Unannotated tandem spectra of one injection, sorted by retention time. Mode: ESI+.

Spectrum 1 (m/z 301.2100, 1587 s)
283.2055 = 100 | 282.2692 = 46 | 245.1667 = 29 | 240.1917 = 26 | 189.1543 = 25 | 259.2358 = 21 | 284.0563 = 20 | 149.1537 = 17 | 255.2369 = 15 | 203.2218 = 14 | 191.0142 = 13 | 213.0714 = 11 | 264.0266 = 10 | 147.1085 = 9 | 292.1835 = 8 | 265.2118 = 8 | 257.0881 = 8 | 173.2228 = 8

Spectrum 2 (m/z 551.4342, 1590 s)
313.2047 = 100 | 295.1940 = 84 | 184.0731 = 9 | 331.2151 = 8 | 104.1070 = 4

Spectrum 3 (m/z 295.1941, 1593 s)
277.3295 = 100 | 151.1363 = 25 | 263.2552 = 22 | 217.0995 = 21 | 109.0874 = 20 | 123.0969 = 14 | 259.2275 = 14 | 193.2054 = 12 | 235.2731 = 12 | 165.1866 = 10 | 221.2712 = 10 | 167.1252 = 10 | 97.1246 = 9 | 137.1563 = 9 | 127.0748 = 9 | 197.2389 = 8 | 195.2195 = 7 | 239.2406 = 7

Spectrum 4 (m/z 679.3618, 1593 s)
184.0730 = 100 | 185.0766 = 10 | 301.2108 = 4 | 505.3492 = 3 | 423.1982 = 2 | 491.3334 = 2 | 133.0855 = 2

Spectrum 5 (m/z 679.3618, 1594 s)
184.0523 = 100 | 661.5259 = 91 | 662.4736 = 64 | 660.7206 = 23 | 621.5597 = 22 | 505.3782 = 21 | 491.3913 = 19 | 423.2425 = 18 | 647.5207 = 12 | 643.4369 = 12 | 619.5202 = 12 | 185.0703 = 11 | 633.6579 = 9 | 559.3382 = 9 | 422.4138 = 8 | 649.5933 = 7 | 607.5677 = 7 | 301.2256 = 7

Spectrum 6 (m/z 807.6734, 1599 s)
720.5221 = 100 | 748.6185 = 84 | 789.6008 = 66 | 551.5610 = 61 | 719.5013 = 20 | 749.6924 = 19 | 624.5964 = 16 | 764.3881 = 14 | 790.5420 = 13 | 747.4789 = 11 | 552.5809 = 9 | 622.6484 = 9 | 709.7709 = 8 | 799.1649 = 8 | 722.5989 = 8 | 745.5717 = 7 | 659.7526 = 7 | 550.5975 = 7

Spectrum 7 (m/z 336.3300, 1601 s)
319.2899 = 100 | 301.2688 = 34 | 318.2375 = 13 | 295.1474 = 7 | 240.2412 = 6 | 221.2542 = 5 | 198.1693 = 4 | 266.1852 = 4 | 226.2147 = 3 | 301.9443 = 3 | 280.2366 = 3 | 252.2093 = 3 | 212.2085 = 3 | 320.1517 = 3 | 224.2112 = 3 | 184.1754 = 2 | 235.2158 = 2 | 210.1212 = 2

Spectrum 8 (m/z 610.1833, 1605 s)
355.0694 = 100 | 285.0090 = 27 | 221.0839 = 23 | 299.0611 = 22 | 239.0945 = 16 | 149.0446 = 16 | 281.0506 = 11 | 400.9841 = 10 | 415.0357 = 9 | 418.9945 = 7 | 371.2639 = 5 | 167.0551 = 5 | 344.9758 = 5 | 266.9984 = 3 | 225.0424 = 3 | 489.0541 = 2

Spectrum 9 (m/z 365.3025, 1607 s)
347.3109 = 100 | 365.3041 = 26 | 97.0409 = 15 | 307.2288 = 14 | 309.2290 = 13 | 348.2641 = 12 | 305.2641 = 9 | 123.1248 = 8 | 207.1539 = 6 | 179.1793 = 6 | 291.1423 = 6 | 323.2907 = 5 | 151.1668 = 5 | 287.2442 = 5 | 277.1727 = 5 | 263.2743 = 5 | 337.3197 = 5 | 165.1208 = 5

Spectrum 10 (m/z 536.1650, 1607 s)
299.0612 = 100 | 149.0446 = 57 | 281.0507 = 53 | 344.9760 = 30 | 167.0552 = 20 | 315.2374 = 19 | 415.0360 = 18 | 395.3151 = 15 | 359.0279 = 13 | 297.2267 = 10 | 333.2481 = 10 | 221.0842 = 9 | 225.0425 = 9 | 223.0632 = 8 | 239.0947 = 7 | 117.0698 = 7 | 341.0174 = 6 | 326.9649 = 6

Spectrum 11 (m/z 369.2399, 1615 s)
351.2959 = 100 | 313.2733 = 19 | 295.2343 = 18 | 350.3582 = 17 | 327.2130 = 15 | 341.4006 = 12 | 352.3566 = 11 | 247.2511 = 11 | 333.2634 = 9 | 311.2191 = 9 | 310.3878 = 7 | 281.1748 = 6 | 307.2162 = 6 | 291.2491 = 5 | 323.2579 = 5 | 181.1402 = 5 | 325.2722 = 5 | 211.1177 = 5

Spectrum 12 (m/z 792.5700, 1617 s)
607.6437 = 100 | 606.6415 = 18 | 605.6680 = 14 | 733.5569 = 11 | 774.6334 = 10 | 536.5821 = 6 | 775.5697 = 4 | 651.6245 = 4 | 643.3396 = 3 | 608.4386 = 3

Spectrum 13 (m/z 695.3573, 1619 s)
695.3474 = 100 | 557.4382 = 26 | 356.1074 = 17 | 184.0717 = 11 | 146.9842 = 8 | 681.0764 = 8 | 371.9830 = 8 | 555.7832 = 8 | 157.0029 = 7 | 372.0809 = 7

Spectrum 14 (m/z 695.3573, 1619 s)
677.4850 = 100 | 678.4147 = 49 | 557.4799 = 45 | 637.5145 = 39 | 676.5558 = 37 | 597.5334 = 28 | 571.5974 = 26 | 439.3771 = 20 | 639.3334 = 20 | 575.3286 = 19 | 635.3256 = 18 | 659.4133 = 15 | 276.1843 = 15 | 651.4103 = 12 | 649.5023 = 12 | 667.7809 = 11 | 687.4203 = 11 | 657.7245 = 10

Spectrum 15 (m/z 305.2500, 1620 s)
287.2208 = 100 | 135.0214 = 39 | 175.0993 = 36 | 165.0990 = 29 | 203.1306 = 25 | 151.0342 = 24 | 149.0860 = 23 | 217.1759 = 17 | 83.0793 = 15 | 231.1734 = 14 | 163.1465 = 12 | 179.1577 = 8 | 189.1527 = 7 | 177.1856 = 7 | 109.1252 = 6 | 221.2596 = 4 | 201.2076 = 4 | 247.2411 = 4

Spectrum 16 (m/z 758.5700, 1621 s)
184.0014 = 100 | 503.0782 = 26 | 281.0015 = 24 | 429.0755 = 16 | 740.4736 = 11 | 741.5348 = 11 | 699.5721 = 8 | 355.0152 = 5 | 504.1869 = 4 | 700.5515 = 4 | 341.1212 = 3 | 415.0775 = 3 | 671.4758 = 3 | 636.6445 = 2 | 638.4730 = 2 | 430.0927 = 2 | 749.5869 = 2 | 698.5206 = 2

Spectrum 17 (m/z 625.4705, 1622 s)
295.1876 = 100 | 369.2289 = 56 | 607.4691 = 22 | 580.5364 = 7 | 505.3463 = 7 | 387.3353 = 5 | 567.4478 = 4 | 449.4827 = 4 | 608.4217 = 4 | 313.1191 = 3 | 351.3188 = 3 | 296.0173 = 3 | 569.3436 = 3 | 565.5851 = 3 | 503.3739 = 3 | 551.4747 = 2 | 457.3881 = 2 | 369.9731 = 2

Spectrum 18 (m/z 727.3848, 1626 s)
543.4925 = 100 | 543.3974 = 87 | 146.9815 = 72 | 544.4024 = 66 | 667.4867 = 47 | 669.3293 = 46 | 613.2653 = 37 | 544.4983 = 33 | 668.4929 = 27 | 542.4934 = 23 | 120.9660 = 20 | 606.5493 = 19 | 628.5357 = 18 | 369.1843 = 17 | 184.0728 = 15 | 371.1619 = 11 | 480.0207 = 8 | 123.0414 = 8

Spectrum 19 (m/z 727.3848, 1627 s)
667.5170 = 100 | 669.4315 = 78 | 668.5481 = 56 | 628.6288 = 27 | 643.4354 = 23 | 709.6759 = 20 | 666.8605 = 11 | 671.3873 = 9 | 629.6720 = 9 | 710.5236 = 7 | 708.7523 = 7 | 543.4608 = 7 | 607.6068 = 6 | 651.4679 = 6 | 471.3506 = 5 | 683.5131 = 5 | 390.3837 = 4 | 691.7623 = 4

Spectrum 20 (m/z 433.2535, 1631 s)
235.1198 = 100 | 131.0316 = 25 | 311.1269 = 17 | 415.2994 = 10 | 313.1806 = 6 | 320.8890 = 5 | 117.0701 = 4 | 322.9225 = 4 | 157.0849 = 3 | 235.8063 = 3 | 193.0690 = 3 | 355.2920 = 3 | 416.2795 = 2

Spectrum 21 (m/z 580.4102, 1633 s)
496.4158 = 100 | 525.2104 = 26 | 524.4000 = 22 | 301.1913 = 9 | 562.4797 = 6 | 497.2867 = 4 | 376.3051 = 3 | 302.1734 = 2 | 440.3304 = 2 | 478.3822 = 2

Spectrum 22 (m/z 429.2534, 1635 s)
373.1959 = 100 | 340.9951 = 68 | 411.2432 = 56 | 318.9204 = 29 | 369.2511 = 17 | 372.1902 = 15 | 309.2855 = 14 | 371.1773 = 12 | 412.2452 = 9 | 325.1678 = 9 | 387.3416 = 8 | 327.1652 = 8 | 207.0412 = 6 | 208.8952 = 6 | 221.1124 = 5 | 351.0324 = 5 | 347.3064 = 4 | 205.1055 = 4

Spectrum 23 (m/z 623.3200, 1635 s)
623.3163 = 100 | 567.2539 = 4 | 566.2504 = 2

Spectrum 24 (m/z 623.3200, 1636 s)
567.3418 = 100 | 566.4531 = 28 | 605.4075 = 10 | 565.4824 = 5 | 568.3931 = 3 | 563.4317 = 3 | 489.3434 = 2 | 587.4051 = 2

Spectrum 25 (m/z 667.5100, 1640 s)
580.4099 = 100 | 496.3528 = 40 | 622.3121 = 21 | 524.3468 = 8 | 543.4906 = 7 | 542.4821 = 4 | 105.0332 = 4 | 184.0730 = 4 | 376.2580 = 4 | 607.4380 = 3 | 612.7357 = 3 | 600.6401 = 3 | 595.6603 = 3 | 149.9093 = 3 | 176.1735 = 3 | 610.0014 = 3 | 446.1711 = 3 | 631.2549 = 3

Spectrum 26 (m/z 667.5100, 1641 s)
580.4516 = 100 | 622.3722 = 11 | 609.4260 = 7 | 649.5096 = 6 | 543.5569 = 5 | 581.2975 = 4 | 607.5197 = 3 | 650.4911 = 3 | 611.3719 = 3 | 411.3026 = 3 | 591.5565 = 2 | 621.3943 = 2

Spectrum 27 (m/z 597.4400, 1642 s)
580.4615 = 100 | 579.4824 = 18 | 539.5451 = 6 | 367.3351 = 6 | 541.2701 = 5 | 565.2902 = 5 | 561.3229 = 4 | 512.1669 = 4 | 537.4900 = 4 | 538.8093 = 4 | 339.3207 = 4 | 581.3858 = 3 | 536.8158 = 3 | 499.4146 = 3 | 562.4210 = 3 | 521.3789 = 3 | 467.2843 = 3 | 479.2684 = 2

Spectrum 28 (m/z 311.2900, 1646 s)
293.2621 = 100 | 275.3213 = 67 | 191.1636 = 32 | 149.1051 = 24 | 233.1534 = 18 | 97.1157 = 18 | 205.2033 = 10 | 177.2258 = 10 | 219.2377 = 9 | 109.1094 = 9 | 123.0618 = 8 | 167.1974 = 8 | 111.1136 = 8 | 137.1031 = 7 | 235.2607 = 7 | 253.2953 = 7 | 95.0441 = 7 | 125.1099 = 6

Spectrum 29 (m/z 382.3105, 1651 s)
364.3066 = 100 | 365.2626 = 24 | 340.3922 = 16 | 322.2961 = 14 | 336.3736 = 14 | 300.2126 = 12 | 337.2861 = 8 | 354.4208 = 8 | 346.3762 = 6 | 347.2885 = 5 | 321.2679 = 4 | 253.2253 = 4 | 290.3162 = 4 | 324.3741 = 4 | 323.2956 = 4 | 338.2733 = 3 | 234.2369 = 3 | 284.3401 = 2

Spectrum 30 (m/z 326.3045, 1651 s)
326.3088 = 100 | 267.2678 = 93 | 298.3102 = 59 | 109.1011 = 39 | 95.0855 = 35 | 97.1011 = 25 | 123.1166 = 21 | 308.2939 = 15 | 111.1168 = 12 | 249.2575 = 11 | 137.1324 = 8 | 284.2943 = 8 | 105.0332 = 4 | 255.2664 = 4 | 214.0844 = 3 | 112.9418 = 3 | 151.1458 = 2 | 179.1794 = 2

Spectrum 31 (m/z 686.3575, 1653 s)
361.0252 = 100 | 359.0278 = 96 | 357.0667 = 61 | 431.0868 = 53 | 355.0703 = 53 | 360.0287 = 51 | 341.0175 = 47 | 149.0447 = 46 | 221.0842 = 45 | 343.0157 = 41 | 225.0429 = 41 | 239.0948 = 30 | 571.4044 = 29 | 299.0609 = 25 | 356.0711 = 24 | 285.0103 = 24 | 342.0168 = 23 | 402.9835 = 18

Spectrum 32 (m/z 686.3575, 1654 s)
431.0776 = 100 | 429.0468 = 47 | 669.5111 = 38 | 430.2047 = 36 | 668.3727 = 26 | 357.1001 = 15 | 651.5094 = 14 | 355.0784 = 10 | 343.0717 = 9 | 628.5270 = 9 | 341.0822 = 8 | 642.8704 = 7 | 627.6240 = 7 | 432.1866 = 6 | 601.4155 = 6 | 571.5724 = 6 | 342.0829 = 6 | 626.6442 = 5

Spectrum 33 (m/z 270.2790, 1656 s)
159.0993 = 100 | 71.0679 = 23 | 253.1541 = 13 | 113.1196 = 5 | 211.1064 = 4 | 215.1530 = 3 | 159.8569 = 3 | 197.1287 = 2 | 229.0902 = 2 | 225.2100 = 2

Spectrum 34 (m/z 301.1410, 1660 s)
283.2308 = 100 | 270.2909 = 98 | 284.2173 = 56 | 271.3211 = 43 | 245.2532 = 40 | 135.1057 = 19 | 203.2024 = 17 | 273.2727 = 16 | 217.2707 = 15 | 123.1588 = 15 | 163.1513 = 15 | 149.1051 = 14 | 177.2296 = 14 | 219.1632 = 14 | 255.2595 = 13 | 175.1188 = 12 | 141.0832 = 10 | 191.1855 = 10

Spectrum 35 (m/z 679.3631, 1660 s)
184.0729 = 100 | 679.3533 = 19 | 185.0766 = 13 | 351.2267 = 4 | 133.0858 = 4 | 128.9533 = 4 | 647.4988 = 4 | 291.2319 = 3

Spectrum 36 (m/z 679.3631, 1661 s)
662.6168 = 100 | 661.5994 = 58 | 184.0066 = 46 | 566.5568 = 34 | 619.5261 = 32 | 594.5607 = 19 | 567.4476 = 18 | 660.9346 = 17 | 646.6611 = 13 | 558.5874 = 13 | 559.5722 = 11 | 617.3462 = 10 | 644.5812 = 10 | 621.5071 = 8 | 423.2714 = 8 | 491.5447 = 7 | 605.5590 = 7 | 185.2173 = 7

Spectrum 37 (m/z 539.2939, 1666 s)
522.2457 = 100 | 521.3951 = 67 | 503.3017 = 39 | 483.3293 = 25 | 506.2447 = 25 | 295.1153 = 21 | 426.3801 = 14 | 520.6523 = 13 | 479.2820 = 11 | 282.0377 = 11 | 158.9869 = 9 | 481.3854 = 9 | 283.0779 = 8 | 505.6048 = 8 | 284.1225 = 8 | 231.1161 = 7 | 491.5713 = 7 | 345.2512 = 7

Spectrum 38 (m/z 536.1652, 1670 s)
299.0613 = 100 | 281.0507 = 59 | 149.0447 = 52 | 415.0360 = 44 | 344.9761 = 21 | 167.0552 = 17 | 359.0281 = 16 | 221.0839 = 10 | 223.0634 = 10 | 341.0170 = 8 | 239.0947 = 6 | 326.9648 = 4 | 225.0425 = 3 | 117.0697 = 3 | 355.0696 = 3 | 503.1070 = 2

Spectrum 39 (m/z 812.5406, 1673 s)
725.5763 = 100 | 605.6285 = 86 | 207.9508 = 82 | 627.6306 = 47 | 714.7605 = 37 | 645.6711 = 6 | 184.0584 = 6 | 727.5919 = 5 | 754.5739 = 4 | 753.6664 = 4 | 794.5913 = 4 | 454.4013 = 3 | 606.4034 = 3 | 528.4362 = 3 | 208.8480 = 3 | 777.4388 = 3 | 548.4232 = 2

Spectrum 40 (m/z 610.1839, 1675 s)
355.0694 = 100 | 285.0091 = 35 | 221.0840 = 25 | 299.0610 = 24 | 149.0446 = 19 | 239.0945 = 18 | 281.0505 = 13 | 400.9839 = 12 | 415.0358 = 10 | 418.9948 = 8 | 344.9759 = 6 | 167.0550 = 6 | 266.9982 = 4 | 225.0424 = 4

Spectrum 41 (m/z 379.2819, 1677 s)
361.3029 = 100 | 379.2783 = 34 | 321.3102 = 11 | 362.0987 = 11 | 343.3815 = 10 | 319.2337 = 10 | 323.3560 = 9 | 333.3871 = 8 | 335.2516 = 6 | 267.1928 = 5 | 253.1726 = 4 | 249.2453 = 4 | 277.3065 = 4 | 334.3100 = 4 | 295.2576 = 4 | 123.1025 = 4 | 219.1280 = 3 | 109.1043 = 3

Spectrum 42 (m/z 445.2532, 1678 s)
429.1031 = 100 | 221.0529 = 98 | 427.2693 = 87 | 237.0930 = 80 | 309.1453 = 65 | 207.0693 = 44 | 327.2150 = 41 | 389.2500 = 37 | 367.1526 = 23 | 223.1553 = 20 | 428.4318 = 19 | 349.2252 = 17 | 325.2015 = 16 | 323.1414 = 14 | 130.9987 = 14 | 341.1009 = 12 | 219.0960 = 8 | 409.3409 = 7

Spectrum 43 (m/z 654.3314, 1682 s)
637.3502 = 100 | 636.5593 = 17 | 596.4949 = 16 | 598.3842 = 6 | 569.2166 = 5 | 268.2502 = 4 | 622.2164 = 3 | 581.4575 = 3 | 594.3788 = 3 | 619.3812 = 2 | 597.3719 = 2 | 249.9005 = 2 | 484.4299 = 2 | 611.5637 = 2

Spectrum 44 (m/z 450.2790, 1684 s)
207.0813 = 100 | 415.2196 = 39 | 432.3404 = 22 | 433.3205 = 21 | 431.5245 = 4 | 414.0396 = 4 | 337.2212 = 4 | 311.2370 = 3 | 221.1178 = 3 | 394.2957 = 3 | 129.0839 = 3 | 117.0638 = 3 | 391.4264 = 2 | 209.1797 = 2

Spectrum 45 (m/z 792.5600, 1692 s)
607.6017 = 100 | 606.7163 = 20 | 707.4623 = 12 | 605.5927 = 9 | 774.5150 = 9 | 775.5912 = 6 | 733.5668 = 6 | 509.2940 = 5 | 749.5918 = 5 | 691.4141 = 4 | 705.4297 = 4 | 694.6683 = 3 | 732.5858 = 3 | 651.5673 = 3 | 773.0288 = 3 | 608.4924 = 2

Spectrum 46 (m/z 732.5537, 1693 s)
184.0008 = 100 | 573.4529 = 22 | 715.5182 = 20 | 714.5308 = 12 | 732.5538 = 9 | 647.4244 = 7 | 674.6564 = 6 | 547.4360 = 5 | 689.7025 = 4 | 327.2443 = 4 | 591.6464 = 3 | 634.6130 = 3 | 688.4406 = 3 | 407.2939 = 3 | 672.5441 = 3 | 713.8705 = 3 | 619.7020 = 2 | 659.4078 = 2

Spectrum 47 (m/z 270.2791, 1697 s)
252.1480 = 100 | 253.0988 = 48 | 210.1782 = 31 | 158.0481 = 16 | 234.2579 = 12 | 212.1502 = 12 | 228.1006 = 11 | 235.2315 = 9 | 124.1409 = 8 | 211.1775 = 6 | 197.1310 = 6 | 116.1327 = 6 | 99.1374 = 6 | 238.1913 = 6 | 60.0894 = 5 | 237.2956 = 4 | 170.1596 = 4 | 149.1890 = 4

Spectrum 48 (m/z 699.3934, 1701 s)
584.4206 = 100 | 601.5267 = 12 | 579.5321 = 10 | 649.9096 = 8 | 356.6552 = 8 | 574.9488 = 7 | 192.0794 = 7 | 94.0084 = 6 | 367.9614 = 6

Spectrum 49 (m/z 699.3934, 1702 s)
584.5004 = 100 | 681.3421 = 59 | 601.5671 = 58 | 682.3403 = 44 | 641.5212 = 40 | 639.4958 = 37 | 579.6572 = 34 | 600.6163 = 28 | 663.4284 = 27 | 612.3422 = 22 | 625.6078 = 17 | 623.2024 = 15 | 511.4335 = 15 | 655.3862 = 13 | 587.4844 = 12 | 417.2779 = 11 | 653.4424 = 11 | 578.8249 = 11

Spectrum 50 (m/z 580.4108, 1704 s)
496.4135 = 100 | 524.4026 = 10 | 525.2742 = 10 | 562.4181 = 9 | 497.3831 = 6 | 478.3871 = 2 | 563.4397 = 2

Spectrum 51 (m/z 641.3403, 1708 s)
401.2038 = 100 | 193.1124 = 99 | 313.1366 = 62 | 521.3279 = 40 | 501.3101 = 36 | 399.2661 = 28 | 397.2360 = 15 | 624.3653 = 14 | 623.4308 = 14 | 295.1929 = 12 | 297.1752 = 11 | 503.4283 = 11 | 191.0774 = 11 | 519.2654 = 10 | 417.3719 = 5 | 563.3668 = 5 | 323.1398 = 5 | 423.3367 = 5

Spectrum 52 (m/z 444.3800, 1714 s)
426.4809 = 100 | 427.3568 = 77 | 323.1769 = 30 | 325.4032 = 28 | 324.3935 = 20 | 409.4161 = 18 | 384.3848 = 12 | 386.4750 = 12 | 370.3481 = 12 | 359.2112 = 10 | 425.7635 = 9 | 408.4479 = 8 | 371.4287 = 8 | 257.2864 = 8 | 385.3817 = 7 | 388.4190 = 7 | 382.3536 = 6 | 381.3565 = 6

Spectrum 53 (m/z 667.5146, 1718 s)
496.3525 = 100 | 580.4099 = 93 | 543.4980 = 10 | 524.3466 = 7 | 311.2939 = 6 | 117.0706 = 5 | 105.0328 = 5 | 595.2025 = 4 | 634.3309 = 4 | 569.4729 = 4 | 340.0430 = 4 | 159.8170 = 4 | 132.8958 = 4

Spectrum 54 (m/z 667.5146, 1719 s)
580.4580 = 100 | 649.3888 = 12 | 609.4471 = 5 | 650.4452 = 5 | 579.5695 = 4 | 659.0267 = 4 | 543.5934 = 3 | 581.7444 = 3 | 607.3356 = 3 | 547.3878 = 3 | 631.4529 = 2 | 591.5438 = 2 | 583.1307 = 2

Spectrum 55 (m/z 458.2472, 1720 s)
220.0639 = 100 | 441.3878 = 100 | 440.3540 = 54 | 402.2494 = 34 | 222.1147 = 32 | 373.2230 = 27 | 340.1826 = 22 | 439.3081 = 21 | 423.3519 = 19 | 401.2038 = 19 | 221.1268 = 18 | 117.0755 = 14 | 400.3305 = 11 | 398.2758 = 11 | 426.2170 = 10 | 395.2535 = 9 | 449.6900 = 8 | 422.3925 = 7

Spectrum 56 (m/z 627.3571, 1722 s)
610.2629 = 100 | 609.4268 = 36 | 569.4265 = 16 | 567.3446 = 11 | 457.5240 = 10 | 341.3925 = 8 | 595.3918 = 7 | 345.1835 = 7 | 507.4045 = 5 | 553.3303 = 5 | 496.5840 = 5 | 427.4492 = 4 | 515.4113 = 4 | 551.4224 = 4 | 571.2540 = 4 | 297.1547 = 4 | 459.3034 = 4 | 539.4387 = 4

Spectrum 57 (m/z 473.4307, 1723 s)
455.3166 = 100 | 417.3522 = 59 | 456.2959 = 56 | 415.2767 = 30 | 413.2622 = 21 | 353.3236 = 19 | 207.1129 = 14 | 335.3381 = 14 | 437.3003 = 14 | 385.3139 = 14 | 279.2235 = 12 | 388.3676 = 10 | 255.1974 = 10 | 311.3018 = 10 | 429.2914 = 10 | 239.1773 = 9 | 233.1267 = 9 | 438.4261 = 9

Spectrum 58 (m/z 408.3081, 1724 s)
250.2080 = 100 | 221.2085 = 87 | 266.2204 = 68 | 362.3368 = 61 | 249.1927 = 31 | 390.3906 = 24 | 222.1765 = 19 | 406.3834 = 14 | 220.2165 = 14 | 391.3612 = 11 | 389.4325 = 11 | 248.2508 = 10 | 294.2275 = 8 | 267.1090 = 7 | 334.3780 = 7 | 251.1134 = 6 | 348.2913 = 5 | 278.3317 = 4

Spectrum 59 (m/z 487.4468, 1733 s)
445.2962 = 100 | 469.4108 = 61 | 487.4417 = 28 | 470.3442 = 26 | 427.2237 = 19 | 452.2827 = 17 | 451.2791 = 12 | 431.2566 = 11 | 402.2277 = 11 | 399.2844 = 9 | 413.2858 = 9 | 403.2781 = 7 | 459.4507 = 7 | 429.3040 = 7 | 385.1685 = 7 | 367.2802 = 6 | 441.4684 = 6 | 460.5005 = 5

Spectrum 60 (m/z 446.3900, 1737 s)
428.3289 = 100 | 430.0955 = 66 | 429.2667 = 57 | 342.2218 = 21 | 324.2532 = 20 | 104.9512 = 19 | 326.2120 = 17 | 116.9430 = 14 | 368.2804 = 13 | 350.2019 = 12 | 328.2802 = 12 | 222.1730 = 11 | 207.2211 = 11 | 411.3996 = 11 | 208.1176 = 11 | 221.1180 = 11 | 386.0551 = 10 | 234.1983 = 10

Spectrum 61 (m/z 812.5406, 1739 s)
605.6476 = 100 | 725.5995 = 93 | 207.9955 = 85 | 627.6325 = 66 | 714.7247 = 37 | 184.1038 = 13 | 645.7504 = 5 | 794.6221 = 5 | 454.3398 = 4 | 727.6364 = 4 | 753.6091 = 3 | 606.5353 = 3 | 208.8142 = 3 | 528.4509 = 3 | 754.6838 = 3 | 795.5956 = 3

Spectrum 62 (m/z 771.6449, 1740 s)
184.0729 = 100 | 185.0763 = 13 | 487.2154 = 9 | 117.0694 = 7 | 673.4937 = 5 | 465.2348 = 4 | 137.0566 = 3 | 255.1172 = 3 | 448.9422 = 3 | 207.8134 = 3 | 266.2158 = 3 | 578.6956 = 3 | 474.3991 = 3 | 164.9223 = 3 | 105.0329 = 3 | 631.8023 = 2 | 563.6711 = 2 | 135.1265 = 2

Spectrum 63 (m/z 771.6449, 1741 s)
753.5887 = 100 | 630.6379 = 72 | 754.6156 = 69 | 184.0836 = 46 | 712.4426 = 46 | 711.4421 = 34 | 673.6829 = 32 | 713.6798 = 30 | 651.5039 = 28 | 684.5393 = 27 | 629.6343 = 20 | 735.8866 = 19 | 686.4012 = 18 | 487.3486 = 17 | 728.7390 = 17 | 725.6251 = 16 | 648.7169 = 15 | 736.5844 = 14

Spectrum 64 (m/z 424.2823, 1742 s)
237.1753 = 100 | 266.1684 = 32 | 406.4055 = 31 | 265.1695 = 13 | 422.3371 = 12 | 407.3175 = 11 | 378.3265 = 10 | 282.1890 = 10 | 310.1616 = 7 | 405.3226 = 6 | 396.3637 = 5 | 364.3266 = 4 | 236.1244 = 3 | 222.1815 = 2 | 388.3251 = 2 | 96.9806 = 2

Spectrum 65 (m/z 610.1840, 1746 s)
355.0695 = 100 | 285.0092 = 28 | 221.0841 = 23 | 299.0612 = 22 | 239.0946 = 16 | 149.0446 = 16 | 281.0507 = 11 | 415.0360 = 10 | 400.9842 = 10 | 418.9943 = 7 | 167.0551 = 5 | 344.9761 = 5 | 266.9987 = 3 | 373.0802 = 2 | 225.0425 = 2 | 489.0544 = 2

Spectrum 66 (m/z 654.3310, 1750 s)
637.4109 = 100 | 636.5659 = 28 | 594.3764 = 7 | 569.1757 = 7 | 635.8095 = 6 | 596.6226 = 6 | 598.3945 = 5 | 618.2872 = 5 | 591.4561 = 4 | 595.5017 = 3 | 619.5240 = 3 | 534.5200 = 3 | 580.4440 = 3 | 612.4813 = 2 | 609.9935 = 2 | 638.3365 = 2 | 597.5667 = 2

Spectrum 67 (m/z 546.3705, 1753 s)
529.4462 = 100 | 528.5026 = 56 | 442.3857 = 33 | 527.5809 = 18 | 511.3312 = 16 | 486.4151 = 15 | 488.4120 = 14 | 441.6915 = 13 | 510.5214 = 11 | 461.3288 = 11 | 483.3834 = 9 | 403.1476 = 8 | 348.2768 = 7 | 327.3088 = 7 | 459.3419 = 6 | 487.4523 = 5 | 538.2234 = 5 | 502.4359 = 5

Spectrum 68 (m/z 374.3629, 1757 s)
356.3410 = 100 | 357.3167 = 33 | 318.1638 = 11 | 358.0629 = 9 | 342.3618 = 9 | 311.3718 = 9 | 339.2619 = 8 | 255.1306 = 8 | 314.2555 = 8 | 122.0692 = 7 | 289.0784 = 6 | 330.2263 = 6 | 332.3631 = 6 | 297.2453 = 5 | 146.1674 = 4 | 346.3382 = 4 | 312.2340 = 4 | 294.3492 = 3

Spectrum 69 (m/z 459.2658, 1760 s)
404.2062 = 100 | 348.1434 = 21 | 403.2026 = 17 | 347.1400 = 8 | 292.0813 = 2

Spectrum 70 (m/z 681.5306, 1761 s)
594.4261 = 100 | 510.3686 = 58 | 133.0857 = 23 | 102.1279 = 13 | 184.0737 = 12 | 376.2598 = 11 | 177.1122 = 6 | 468.2850 = 5 | 516.5055 = 4 | 124.0804 = 4 | 117.0909 = 4 | 293.9763 = 3 | 517.1154 = 3 | 463.2108 = 3 | 388.3437 = 3 | 415.0179 = 3 | 212.0328 = 3 | 221.0659 = 3

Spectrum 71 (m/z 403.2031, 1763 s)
347.1725 = 100 | 385.3380 = 30 | 329.1045 = 10 | 283.3283 = 10 | 384.3212 = 7 | 291.1335 = 6 | 348.0860 = 5 | 345.3535 = 3 | 300.3137 = 3 | 343.2530 = 3 | 386.2514 = 3 | 217.1507 = 3 | 367.3666 = 3

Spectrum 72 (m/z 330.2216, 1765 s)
330.2218 = 100 | 312.3262 = 28 | 302.2835 = 14 | 210.0990 = 10 | 209.0952 = 6 | 120.0803 = 4 | 268.2984 = 4

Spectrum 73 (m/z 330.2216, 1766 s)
312.3174 = 100 | 313.1654 = 24 | 210.0653 = 13 | 302.3337 = 12 | 209.1806 = 7 | 294.3337 = 6 | 298.3466 = 5 | 269.3222 = 4 | 295.2441 = 4 | 203.1466 = 4 | 245.1512 = 4 | 272.3124 = 3 | 229.1712 = 3 | 149.0901 = 3 | 256.2065 = 3 | 255.1536 = 3 | 274.2249 = 2 | 236.1598 = 2

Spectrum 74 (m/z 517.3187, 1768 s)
323.1379 = 100 | 321.1040 = 53 | 499.4782 = 53 | 500.4323 = 15 | 457.3643 = 13 | 385.2852 = 8 | 439.2522 = 8 | 459.3170 = 7 | 377.1200 = 7 | 356.3194 = 7 | 117.0361 = 6 | 391.2873 = 6 | 481.4420 = 5 | 399.3602 = 5 | 397.3156 = 5 | 461.2921 = 5 | 429.4832 = 5 | 432.2124 = 5

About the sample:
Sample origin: Homo sapiens
Mass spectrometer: LTQ Orbitrap Velos
Study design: Lipidomics of primary human airway epithelial cells infected with recombinant icMERS-CoV or mock-treated, sampled over a 0 to 48 h time course. The design compares infected with time-matched mock cells to define the host lipid response.
Preparation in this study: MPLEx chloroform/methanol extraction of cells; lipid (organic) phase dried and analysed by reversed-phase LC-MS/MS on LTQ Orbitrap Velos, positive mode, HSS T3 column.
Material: primary human airway epithelial cells
Extract: MPLEx chloroform/methanol, lipid phase
Time: 48 h
Treatment: mock infection
Method: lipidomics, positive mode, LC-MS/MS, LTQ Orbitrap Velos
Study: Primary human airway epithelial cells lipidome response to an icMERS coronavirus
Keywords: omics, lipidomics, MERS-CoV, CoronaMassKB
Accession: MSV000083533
